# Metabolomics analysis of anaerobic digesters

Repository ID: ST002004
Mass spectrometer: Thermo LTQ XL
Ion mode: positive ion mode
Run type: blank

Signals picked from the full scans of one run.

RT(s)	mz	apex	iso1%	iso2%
1187	288.117	1.9e4	-	-
1187	96.921	1.6e4	-	-
1187	260.044	8.2e3	-	-
1187	263.178	6.8e3	-	-
1188	590.425	9.1e3	-	-
1188	239.106	8.9e3	-	-
1189	325.073	5.3e4	-	-
1189	269.101	9.9e3	-	-
1189	66.149	8.2e3	-	-
1189	59.047	7.7e3	-	-
1190	60.063	1.8e4	-	-
1190	137.943	7.4e3	-	-
1190	199.180	6.7e3	-	-
1191	88.075	7.2e4	-	-
1191	324.076	1.1e4	-	-
1191	309.098	9.5e3	-	-
1191	378.321	7.8e3	-	-
1191	59.073	5.9e3	-	-
1191	455.350	5.3e3	-	-
1192	172.152	5.9e3	-	-
1193	419.277	8.8e3	-	-
1193	281.189	8.5e3	-	-
1193	411.321	7.8e3	-	-
1193	233.078	5.6e3	-	-
1193	60.349	5.3e3	-	-
1193	489.316	5.0e3	-	-
1193	482.404	4.9e3	-	-
1194	326.067	3.4e4	-	-
1194	480.280	1.2e4	-	-
1194	256.964	8.5e3	-	-
1194	204.016	8.2e3	-	-
1194	593.201	6.7e3	-	-
1194	156.042	6.1e3	-	-
1195	123.091	3.3e5	-	-
1195	294.929	2.6e4	-	-
1195	104.992	1.8e4	-	-
1195	655.380	8.6e3	-	-
1195	285.973	5.0e3	-	-
1196	288.117	1.9e4	-	-
1196	286.254	4.8e3	-	-
1197	117.113	2.3e4	-	-
1197	391.284	8.0e3	-	-
1198	123.091	2.7e5	-	-
1198	60.044	3.0e5	-	-
1198	179.035	7.0e3	-	-
1198	346.051	6.9e3	-	-
1198	114.091	6.7e3	-	-
1198	95.024	6.3e3	-	-
1199	286.099	1.1e4	-	-
1199	274.274	1.0e4	-	-
1199	466.623	7.5e3	-	-
1199	241.049	6.6e3	-	-
1199	311.095	6.1e3	-	-
1200	268.097	3.0e4	-	-
1200	104.107	1.6e4	-	-
1200	114.893	9.1e3	-	-
1202	286.120	2.6e4	-	-
1202	286.107	2.1e4	-	-
1202	194.590	7.5e3	-	-
1202	79.029	7.2e3	-	-
1202	590.426	6.4e3	-	-
1202	296.927	5.2e3	-	-
1203	612.357	7.8e3	-	-
1203	571.220	7.5e3	-	-
1203	240.999	7.4e3	-	-
1204	286.128	1.1e4	-	-
1204	345.170	1.1e4	-	-
1204	286.103	1.0e4	-	-
1204	233.078	5.9e3	-	-
1204	269.097	5.1e3	-	-
1205	140.001	1.2e5	-	-
1205	151.096	5.7e3	-	-
1206	95.024	5.8e3	-	-
1207	164.106	3.0e4	-	-
1207	239.106	8.4e3	-	-
1207	60.057	8.3e3	-	-
1207	289.113	8.3e3	-	-
1207	146.095	6.1e3	-	-
1207	277.105	1.1e4	-	-
1207	237.979	1.0e4	-	-
1207	198.950	7.1e3	-	-
1207	346.163	6.8e3	-	-
1207	56.049	6.3e3	-	-
1207	193.143	5.6e3	-	-
1207	139.914	5.2e3	-	-
1208	180.987	9.7e3	-	-
1208	202.969	6.2e3	-	-
1208	242.087	5.3e3	-	-
1209	80.993	1.4e4	-	-
1209	289.113	1.1e4	-	-
1210	268.097	2.2e4	-	-
1210	96.921	1.2e4	-	-
1211	124.086	8.4e3	-	-
1211	459.308	6.5e3	-	-
1211	166.114	6.1e3	-	-
1211	139.991	5.0e3	-	-
1212	243.287	7.3e3	-	-
1212	207.159	6.7e3	-	-
1212	146.099	5.9e3	-	-
1214	95.060	6.0e3	-	-
1215	254.157	7.4e3	-	-
1215	151.096	7.2e3	-	-
1216	60.044	3.3e5	-	-
1216	67.029	8.7e3	-	-
1216	144.982	6.8e3	-	-
1217	114.893	8.7e3	-	-
1217	422.046	6.2e3	-	-
1218	164.114	2.5e4	-	-
1218	60.045	5.3e3	-	-
1219	146.094	1.3e4	-	-
1219	370.295	1.2e4	-	-
1219	81.044	1.0e4	-	-
1219	338.967	7.2e3	-	-
1219	164.140	7.1e3	-	-
1219	286.044	5.9e3	-	-
1220	164.106	3.1e4	-	-
1220	286.106	2.5e4	-	-
1220	98.975	8.6e3	-	-
1220	124.087	6.3e3	-	-
1221	655.381	7.5e3	-	-
1222	213.934	7.8e3	-	-
1222	612.358	7.7e3	-	-
1222	166.113	6.5e3	-	-
1222	241.049	6.0e3	-	-
1223	64.015	3.3e5	-	-
1223	60.044	3.2e5	-	-
1223	104.992	2.0e4	-	-
1223	124.095	1.5e4	-	-
1223	346.052	7.7e3	-	-
1223	139.991	6.1e3	-	-
1223	593.201	5.7e3	-	-
1224	325.073	5.0e4	-	-
1224	321.131	9.4e3	-	-
1224	144.982	7.6e3	-	-
1224	95.060	7.6e3	-	-
1225	104.107	1.2e4	-	-
1225	105.042	1.2e4	-	-
1225	286.124	8.7e3	-	-
1225	240.999	6.3e3	-	-
1226	199.180	7.8e3	-	-
1226	165.115	7.8e3	-	-
1226	164.080	7.2e3	-	-
1226	286.183	6.9e3	-	-
1226	365.157	6.5e3	-	-
1226	489.319	5.6e3	-	-
1226	123.091	3.3e5	-	-
1226	326.067	3.9e4	-	-
1226	77.071	9.9e3	-	-
1227	286.099	1.3e4	-	-
1227	104.992	1.1e4	-	-
1227	82.052	5.3e3	-	-
1228	146.094	1.1e4	-	-
1228	214.084	5.6e3	-	-
1229	463.302	8.5e3	-	-
1229	309.095	7.9e3	-	-
1230	88.075	5.6e4	-	-
1230	345.170	9.1e3	-	-
1231	234.917	1.9e4	-	-
1231	324.063	1.2e4	-	-
1231	391.284	1.1e4	-	-
1231	194.587	9.1e3	-	-
1231	411.322	9.0e3	-	-
1231	60.349	6.5e3	-	-
1232	60.044	3.2e5	-	-
1232	64.015	3.2e5	-	-
1232	140.001	1.2e5	-	-
1232	164.106	2.8e4	-	-
1232	268.099	1.3e4	-	-
1232	286.130	1.2e4	-	-
1232	213.934	7.7e3	-	-
1232	180.987	7.2e3	-	-
1232	415.281	6.1e3	-	-
1232	204.016	5.3e3	-	-
1232	268.083	5.3e3	-	-
1233	166.113	1.0e4	-	-
1233	571.220	8.5e3	-	-
1233	402.047	6.5e3	-	-
1234	288.117	2.5e4	-	-
1234	309.099	1.1e4	-	-
1234	345.169	1.1e4	-	-
1234	56.049	9.1e3	-	-
1234	207.158	5.6e3	-	-
1235	590.425	7.2e3	-	-
1236	327.070	7.2e3	-	-
1237	172.152	5.6e3	-	-
1238	60.044	3.4e5	-	-
1238	153.090	1.6e4	-	-
1239	181.028	1.5e5	-	-
1239	196.952	9.6e4	-	-
1239	158.012	1.7e4	-	-
1239	222.005	9.9e3	-	-
1239	198.950	9.3e3	-	-
1239	95.060	6.6e3	-	-
1240	123.091	3.3e5	-	-
1240	114.893	1.6e4	-	-
1240	256.973	1.6e4	-	-
1240	289.113	1.2e4	-	-
1241	192.141	8.5e4	-	-
1241	281.189	1.3e4	-	-
1241	104.992	1.3e4	-	-
1241	370.295	1.3e4	-	-
1241	256.964	9.3e3	-	-
1241	158.985	7.3e3	-	-
1241	139.991	6.4e3	-	-
1242	286.106	3.2e4	-	-
1242	105.042	1.4e4	-	-
1242	214.084	8.6e3	-	-
1242	151.096	6.3e3	-	-
1243	124.086	7.0e3	-	-
1243	98.975	6.8e3	-	-
1244	268.097	2.4e4	-	-
1244	146.093	1.5e4	-	-
1244	345.169	1.2e4	-	-
1244	243.287	1.1e4	-	-
1244	59.047	7.8e3	-	-
1244	655.382	7.6e3	-	-
1244	459.308	7.5e3	-	-
1244	59.073	7.2e3	-	-
1244	193.144	7.0e3	-	-
1244	286.254	6.6e3	-	-
1244	316.985	5.8e3	-	-
1244	164.107	3.6e4	-	-
1244	286.120	3.0e4	-	-
1244	212.087	2.2e4	-	-
1244	346.052	6.0e3	-	-
1244	199.180	5.2e3	-	-
1245	104.107	1.4e4	-	-
1245	378.321	9.7e3	-	-
1246	326.068	3.9e4	-	-
1246	310.092	1.0e4	-	-
1246	183.047	8.6e3	-	-
1247	324.075	1.4e4	-	-
1247	286.128	1.1e4	-	-
1247	324.063	9.8e3	-	-
1247	419.276	8.6e3	-	-
1247	274.274	8.1e3	-	-
1247	277.105	7.0e3	-	-
1248	82.052	5.0e3	-	-
1249	60.044	3.0e5	-	-
1249	507.329	7.4e3	-	-
1249	267.172	7.0e3	-	-
1249	254.157	6.1e3	-	-
1249	195.122	6.1e3	-	-
1252	399.999	1.2e4	-	-
1252	345.170	8.7e3	-	-
1252	56.049	6.8e3	-	-
1253	286.099	1.2e4	-	-
1253	242.087	8.7e3	-	-
1253	123.091	3.4e5	-	-
1253	60.044	3.4e5	-	-
1253	64.015	3.0e5	-	-
1253	112.895	4.1e4	-	-
1253	268.097	3.7e4	-	-
1253	80.010	5.0e3	-	-
1254	256.973	1.6e4	-	-
1254	95.024	6.1e3	-	-
1254	503.377	5.3e3	-	-
1255	326.067	4.1e4	-	-
1255	201.026	1.7e4	-	-
1255	66.149	8.0e3	-	-
1256	104.107	1.5e4	-	-
1256	287.121	7.7e3	-	-
1257	64.015	2.8e5	-	-
1257	266.157	1.2e4	-	-
1257	104.992	1.1e4	-	-
1257	204.016	7.1e3	-	-
1258	166.114	7.4e3	-	-
1258	144.982	6.3e3	-	-
1259	123.091	3.4e5	-	-
1259	60.044	3.3e5	-	-
1259	120.966	8.2e4	-	-
1259	306.264	1.2e4	-	-
1260	324.063	8.2e3	-	-
1260	95.060	7.1e3	-	-
1260	164.099	5.8e3	-	-
1260	164.120	4.8e3	-	-
1261	193.145	8.3e3	-	-
1261	655.381	6.0e3	-	-
1261	137.943	4.9e3	-	-
1262	114.091	1.9e4	-	-
1262	114.893	1.5e4	-	-
1262	105.042	1.0e4	-	-
1262	199.180	6.9e3	-	-
1262	59.073	5.1e3	-	-
1262	117.113	2.0e4	-	-
1262	218.943	1.4e4	-	-
1262	222.005	5.3e3	-	-
1263	60.044	3.2e5	-	-
1263	117.113	2.1e4	-	-
1263	269.098	6.6e3	-	-
1264	241.049	6.9e3	-	-
1264	59.054	5.1e3	-	-
1265	165.109	1.1e5	-	-
1265	164.106	3.5e4	-	-
1268	83.060	1.0e4	-	-
1269	463.302	9.7e3	-	-
1270	288.117	1.9e4	-	-
1271	79.991	8.5e3	-	-
1271	164.119	7.6e3	-	-
1271	164.099	6.9e3	-	-
1271	95.060	6.4e3	-	-
1271	60.057	6.3e3	-	-
1271	151.096	5.6e3	-	-
1272	104.992	1.3e4	-	-
1272	281.189	9.7e3	-	-
1272	237.979	8.4e3	-	-
1272	316.986	7.5e3	-	-
1272	60.349	5.2e3	-	-
1272	60.044	3.3e5	-	-
1272	326.067	3.6e4	-	-
1272	104.107	1.7e4	-	-
1272	81.044	1.1e4	-	-
1272	214.083	7.3e3	-	-
1272	193.144	7.2e3	-	-
1272	194.585	6.1e3	-	-
1273	325.073	6.5e4	-	-
1273	182.031	1.1e4	-	-
1273	150.094	1.0e4	-	-
1273	310.092	8.6e3	-	-
1273	269.097	7.5e3	-	-
1273	193.142	6.5e3	-	-
1273	56.049	6.5e3	-	-
1275	449.217	1.4e4	-	-
1275	503.334	1.0e4	-	-
1275	241.049	9.8e3	-	-
1275	346.163	8.9e3	-	-
1275	655.384	7.8e3	-	-
1275	164.080	6.5e3	-	-
1276	309.099	9.4e3	-	-
1276	571.220	8.0e3	-	-
1276	204.016	7.1e3	-	-
1277	164.121	8.4e3	-	-
1277	139.990	7.9e3	-	-
1277	466.622	7.5e3	-	-
1278	286.107	3.9e4	-	-
1278	324.062	1.1e4	-	-
1278	590.425	8.0e3	-	-
1278	166.116	6.4e3	-	-
1278	222.163	6.0e3	-	-
1278	146.099	5.7e3	-	-
1279	146.093	1.3e4	-	-
1279	194.117	6.6e3	-	-
1280	222.005	7.7e3	-	-
1281	268.095	1.3e4	-	-
1281	507.328	8.1e3	-	-
1281	164.140	7.7e3	-	-
1281	59.067	5.9e3	-	-
1281	114.893	1.9e4	-	-
1281	384.082	1.6e4	-	-
1281	177.142	9.3e3	-	-
1281	98.975	7.7e3	-	-
1281	60.349	6.8e3	-	-
1281	254.156	6.7e3	-	-
1281	270.095	6.5e3	-	-
1281	158.984	5.4e3	-	-
1282	325.073	4.8e4	-	-
1282	480.280	1.3e4	-	-
1282	104.992	1.3e4	-	-
1282	277.104	1.0e4	-	-
1282	60.057	6.7e3	-	-
1282	124.087	5.6e3	-	-
1283	268.099	2.1e4	-	-
1283	139.914	5.9e3	-	-
1284	165.109	1.1e5	8	-
1284	326.067	4.2e4	-	-
1284	286.106	2.8e4	-	-
1285	59.061	1.6e4	-	-
1285	286.096	9.0e3	-	-
1285	87.091	4.8e3	-	-
1286	311.096	6.4e3	-	-
1287	88.075	5.0e4	-	-
1288	83.060	9.1e3	-	-
1289	79.990	2.3e4	-	-
1289	324.075	1.3e4	-	-
1289	463.303	8.2e3	-	-
1290	365.157	8.1e3	-	-
1290	60.044	3.3e5	-	-
1290	64.015	2.8e5	-	-
1290	256.964	1.1e4	-	-
1290	358.368	8.5e3	-	-
1291	286.129	1.3e4	-	-
1291	286.100	1.2e4	-	-
1291	284.085	7.8e3	-	-
1291	503.334	7.8e3	-	-
1291	310.092	7.4e3	-	-
1292	321.131	1.0e4	-	-
1292	306.264	8.7e3	-	-
1292	56.049	7.5e3	-	-
1292	82.052	4.8e3	-	-
1293	326.067	4.6e4	-	-
1293	547.360	8.0e3	-	-
1293	213.934	5.8e3	-	-
1294	419.276	1.1e4	-	-
1294	346.163	8.5e3	-	-
1294	286.254	7.1e3	-	-
1296	193.144	8.3e3	-	-
1296	547.402	5.6e3	-	-
1297	183.047	8.3e3	-	-
1298	60.044	3.1e5	-	-
1298	64.015	2.7e5	-	-
